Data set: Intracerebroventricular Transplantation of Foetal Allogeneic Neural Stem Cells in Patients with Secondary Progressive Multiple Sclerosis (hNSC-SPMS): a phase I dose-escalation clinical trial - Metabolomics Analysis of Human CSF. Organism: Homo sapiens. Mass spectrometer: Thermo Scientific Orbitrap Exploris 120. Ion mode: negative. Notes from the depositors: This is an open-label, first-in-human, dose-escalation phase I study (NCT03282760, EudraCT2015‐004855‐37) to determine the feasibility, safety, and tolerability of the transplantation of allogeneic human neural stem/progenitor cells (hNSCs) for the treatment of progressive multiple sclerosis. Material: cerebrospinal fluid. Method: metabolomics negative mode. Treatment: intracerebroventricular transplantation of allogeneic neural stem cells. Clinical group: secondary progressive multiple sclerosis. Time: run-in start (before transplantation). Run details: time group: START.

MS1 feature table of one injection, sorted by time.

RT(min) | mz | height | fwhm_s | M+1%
3.24 | 639.5570 | 2.6e5 | 2 | 46
3.24 | 641.5729 | 1.1e5 | 2 | -
3.24 | 477.2889 | 9.3e4 | 2 | -
3.24 | 726.1261 | 8.6e4 | 1 | -
3.24 | 614.3584 | 8.5e4 | 6 | -
3.24 | 279.1636 | 8.0e4 | 11 | -
3.24 | 729.0690 | 5.6e5 | 2 | 67
3.24 | 677.5496 | 4.0e5 | 3 | 59
3.24 | 717.1047 | 1.9e5 | 2 | 63
3.24 | 569.3288 | 1.4e5 | 3 | -
3.24 | 746.1370 | 1.2e5 | 2 | -
3.24 | 437.0247 | 1.2e5 | 1 | -
3.24 | 725.1250 | 1.1e5 | 1 | -
3.24 | 161.0217 | 9.0e4 | 2 | -
3.24 | 420.2962 | 7.8e4 | 1 | -
3.24 | 654.4621 | 7.6e4 | 4 | -
3.25 | 731.0667 | 1.3e6 | 2 | 63
3.25 | 400.3070 | 1.1e6 | 2 | 20
3.25 | 377.0037 | 8.9e5 | 2 | 16
3.25 | 457.2263 | 6.8e5 | 2 | 33
3.25 | 509.0645 | 4.5e5 | 2 | 31
3.25 | 821.1164 | 3.1e5 | 1 | -
3.25 | 657.1385 | 2.9e5 | 3 | -
3.25 | 567.0883 | 2.4e5 | 2 | 31
3.25 | 585.0985 | 1.9e5 | 1 | -
3.25 | 539.0933 | 1.8e5 | 2 | 41
3.25 | 823.1150 | 1.2e5 | 3 | 63
3.25 | 304.9642 | 1.2e5 | 2 | -
3.25 | 445.2392 | 9.7e4 | 5 | -
3.25 | 599.0601 | 9.4e4 | 2 | -
3.25 | 198.9316 | 6.9e4 | 5 | -
3.25 | 789.0354 | 4.8e5 | 2 | 66
3.25 | 731.1206 | 3.5e5 | 2 | 55
3.25 | 670.1207 | 2.6e5 | 2 | -
3.25 | 705.0969 | 1.8e5 | 2 | 55
3.25 | 174.8871 | 1.6e5 | 6 | -
3.25 | 603.0860 | 1.5e5 | 2 | -
3.25 | 127.8973 | 1.1e5 | 5 | -
3.25 | 284.2677 | 8.6e4 | 8 | -
3.25 | 669.2986 | 8.3e4 | 6 | -
3.26 | 132.9002 | 9.7e4 | 2 | -
3.26 | 701.1645 | 7.4e4 | 2 | -
3.26 | 449.2943 | 1.0e5 | 2 | -
3.26 | 705.2656 | 7.0e4 | 1 | -
3.26 | 744.1942 | 6.9e4 | 2 | -
3.27 | 256.8463 | 1.4e5 | 3 | -
3.27 | 871.1439 | 6.7e4 | 1 | -
3.27 | 367.2618 | 5.1e5 | 2 | -
3.27 | 681.2212 | 8.7e4 | 1 | -
3.27 | 857.0930 | 6.8e5 | 2 | 64
3.27 | 822.1163 | 1.8e5 | 2 | -
3.27 | 126.9359 | 1.1e5 | 7 | -
3.27 | 523.1339 | 1.1e5 | 3 | -
3.27 | 884.1112 | 9.1e4 | 2 | -
3.27 | 745.1922 | 7.7e4 | 1 | -
3.28 | 599.1156 | 1.5e5 | 4 | -
3.28 | 801.1081 | 2.6e5 | 4 | 63
3.28 | 656.1416 | 1.8e5 | 5 | -
3.29 | 639.1281 | 2.8e5 | 4 | -
3.29 | 726.1421 | 2.2e5 | 4 | -
3.29 | 765.1755 | 1.6e5 | 4 | -
3.29 | 93.0188 | 9.9e5 | 1 | -
3.29 | 92.0252 | 5.6e5 | 1 | -
3.29 | 136.8631 | 4.2e5 | 3 | -
3.29 | 167.0442 | 1.9e5 | 1 | -
3.29 | 881.0828 | 1.2e5 | 1 | -
3.29 | 641.1246 | 1.0e5 | 2 | -
3.30 | 956.1512 | 5.7e5 | 3 | 92
3.30 | 299.0987 | 4.8e5 | 2 | -
3.30 | 99.9258 | 2.7e5 | 4 | -
3.30 | 419.1514 | 2.5e5 | 3 | -
3.30 | 301.0411 | 2.1e5 | 2 | -
3.30 | 316.0570 | 2.0e5 | 2 | -
3.30 | 519.3906 | 1.3e5 | 2 | -
3.30 | 759.1700 | 1.1e5 | 3 | -
3.30 | 74.9908 | 1.4e6 | 2 | -
3.30 | 387.0972 | 1.0e6 | 2 | 22
3.30 | 669.1750 | 7.0e5 | 2 | 42
3.30 | 119.9470 | 5.1e5 | 2 | -
3.30 | 93.0013 | 4.9e5 | 2 | -
3.30 | 447.0644 | 4.8e5 | 3 | 37
3.30 | 652.1592 | 4.0e5 | 2 | -
3.30 | 467.2866 | 3.1e5 | 2 | -
3.30 | 173.0251 | 2.7e5 | 2 | -
3.30 | 593.3730 | 2.7e5 | 2 | 42
3.30 | 146.9660 | 2.2e5 | 2 | -
3.30 | 351.2514 | 2.0e5 | 1 | -
3.30 | 659.0978 | 1.8e5 | 4 | -
3.30 | 247.0439 | 1.8e5 | 1 | -
3.30 | 641.1069 | 1.8e5 | 2 | -
3.30 | 143.9915 | 1.6e5 | 1 | -
3.30 | 317.0549 | 1.5e5 | 2 | -
3.30 | 800.1434 | 1.4e5 | 1 | -
3.31 | 275.0544 | 1.1e6 | 2 | -
3.31 | 803.1059 | 8.4e5 | 3 | 65
3.31 | 795.1473 | 6.4e5 | 3 | 80
3.31 | 150.0091 | 5.3e5 | 2 | -
3.31 | 277.0513 | 5.0e5 | 2 | -
3.31 | 299.0264 | 4.8e5 | 2 | -
3.31 | 92.9280 | 3.0e5 | 4 | -
3.31 | 94.9250 | 2.5e5 | 2 | -
3.31 | 365.1641 | 2.3e5 | 2 | -
3.31 | 822.1660 | 2.0e5 | 3 | -
3.31 | 359.0840 | 1.9e5 | 2 | -
3.31 | 121.9440 | 1.6e5 | 2 | -
3.31 | 651.0812 | 1.3e5 | 4 | -
3.31 | 163.0400 | 1.2e5 | 3 | -
3.31 | 160.9375 | 1.1e5 | 9 | -
3.31 | 669.1207 | 7.2e5 | 3 | -
3.31 | 116.9725 | 3.3e5 | 2 | -
3.31 | 599.5441 | 2.5e5 | 2 | -
3.31 | 161.9136 | 2.0e5 | 3 | -
3.31 | 135.8948 | 2.0e5 | 2 | -
3.31 | 201.9061 | 1.5e5 | 6 | -
3.32 | 670.1212 | 5.9e5 | 2 | 43
3.32 | 579.0702 | 4.3e5 | 2 | 51
3.32 | 685.1153 | 3.9e5 | 2 | 56
3.32 | 441.2631 | 1.8e5 | 3 | -
3.32 | 421.1483 | 1.7e5 | 2 | -
3.32 | 735.1439 | 1.6e5 | 2 | -
3.32 | 597.0820 | 1.5e5 | 3 | -
3.32 | 581.1404 | 6.2e5 | 2 | 36
3.32 | 723.0903 | 2.3e5 | 1 | -
3.32 | 433.0664 | 2.3e5 | 2 | -
3.32 | 93.0206 | 1.8e5 | 6 | -
3.32 | 449.0778 | 8.7e5 | 2 | -
3.32 | 301.0058 | 6.0e5 | 2 | -
3.32 | 519.1035 | 3.9e5 | 1 | -
3.32 | 491.0902 | 3.3e5 | 1 | -
3.32 | 463.0955 | 2.9e5 | 2 | 34
3.32 | 527.0879 | 2.8e5 | 1 | -
3.32 | 539.1281 | 2.2e5 | 2 | -
3.32 | 293.1793 | 1.1e5 | 5 | -
3.33 | 523.0623 | 3.2e5 | 2 | 42
3.33 | 261.9846 | 1.4e5 | 5 | -
3.33 | 302.0053 | 1.3e5 | 1 | -
3.33 | 658.0975 | 4.0e5 | 2 | -
3.33 | 217.8539 | 9.8e4 | 2 | -
3.34 | 595.1020 | 1.0e6 | 1 | 44
3.34 | 499.0895 | 5.9e5 | 2 | -
3.34 | 367.2618 | 4.4e5 | 2 | 26
3.34 | 366.2686 | 2.2e5 | 1 | -
3.34 | 423.0743 | 1.2e5 | 2 | -
3.34 | 256.8462 | 1.0e5 | 2 | -
3.34 | 824.1452 | 6.5e5 | 2 | 55
3.34 | 375.2935 | 6.4e5 | 2 | -
3.34 | 269.2487 | 4.1e5 | 4 | 18
3.34 | 512.3620 | 2.8e5 | 2 | -
3.34 | 589.3359 | 2.3e5 | 5 | -
3.34 | 614.3582 | 1.0e5 | 5 | -
3.34 | 761.1498 | 9.0e4 | 1 | -
3.35 | 653.4592 | 1.8e5 | 2 | -
3.35 | 569.3287 | 1.6e5 | 2 | -
3.35 | 198.9317 | 1.3e5 | 1 | -
3.35 | 172.9579 | 1.1e5 | 1 | -
3.35 | 277.1843 | 9.9e4 | 5 | -
3.35 | 680.5494 | 9.6e4 | 3 | -
3.35 | 367.2432 | 8.0e4 | 2 | -
3.35 | 65.0145 | 4.6e5 | 2 | -
3.35 | 627.5572 | 2.3e5 | 2 | 58
3.36 | 253.2174 | 1.6e5 | 3 | -
3.36 | 731.0669 | 1.6e5 | 1 | 57
3.36 | 618.4850 | 9.2e4 | 3 | -
3.36 | 92.0216 | 8.3e4 | 3 | -
3.36 | 613.5414 | 3.8e5 | 3 | 43
3.36 | 401.3101 | 3.8e5 | 2 | -
3.36 | 641.5728 | 2.8e5 | 2 | 55
3.36 | 519.3909 | 1.4e5 | 4 | -
3.36 | 281.2487 | 1.3e5 | 2 | -
3.36 | 831.6930 | 1.2e5 | 2 | 63
3.36 | 873.6496 | 1.2e5 | 2 | 81
3.36 | 611.3290 | 9.8e4 | 3 | -
3.36 | 585.5099 | 9.0e4 | 2 | -
3.36 | 611.5260 | 8.6e4 | 2 | -
3.36 | 283.2642 | 1.2e6 | 2 | 27
3.36 | 473.3852 | 4.0e5 | 2 | 27
3.36 | 533.3517 | 2.9e5 | 3 | 34
3.36 | 163.0400 | 1.1e5 | 2 | -
3.36 | 561.3647 | 1.1e5 | 2 | -
3.36 | 420.2962 | 1.1e5 | 2 | -
3.36 | 535.4126 | 8.0e4 | 7 | -
3.36 | 639.5571 | 7.8e4 | 2 | -
3.37 | 683.5830 | 2.4e5 | 2 | 50
3.37 | 507.3691 | 9.5e4 | 2 | -
3.37 | 400.3069 | 1.5e6 | 3 | -
3.37 | 581.1040 | 5.5e5 | 5 | -
3.37 | 701.5943 | 2.8e5 | 4 | 57
3.37 | 617.4820 | 2.8e5 | 4 | -
3.37 | 477.2891 | 2.6e5 | 3 | 20
3.37 | 583.1016 | 1.5e5 | 4 | -
3.37 | 611.3835 | 1.2e5 | 4 | -
3.37 | 149.0608 | 1.0e5 | 3 | -
3.37 | 594.3753 | 9.7e4 | 3 | -
3.37 | 729.5528 | 9.4e4 | 1 | -
3.37 | 785.6697 | 8.5e4 | 2 | -
3.38 | 837.1860 | 2.9e5 | 6 | 38
3.38 | 901.1814 | 1.3e5 | 5 | -
3.38 | 121.0156 | 8.7e4 | 4 | -
3.38 | 896.1848 | 1.3e6 | 5 | 91
3.38 | 822.1662 | 3.3e5 | 2 | 72
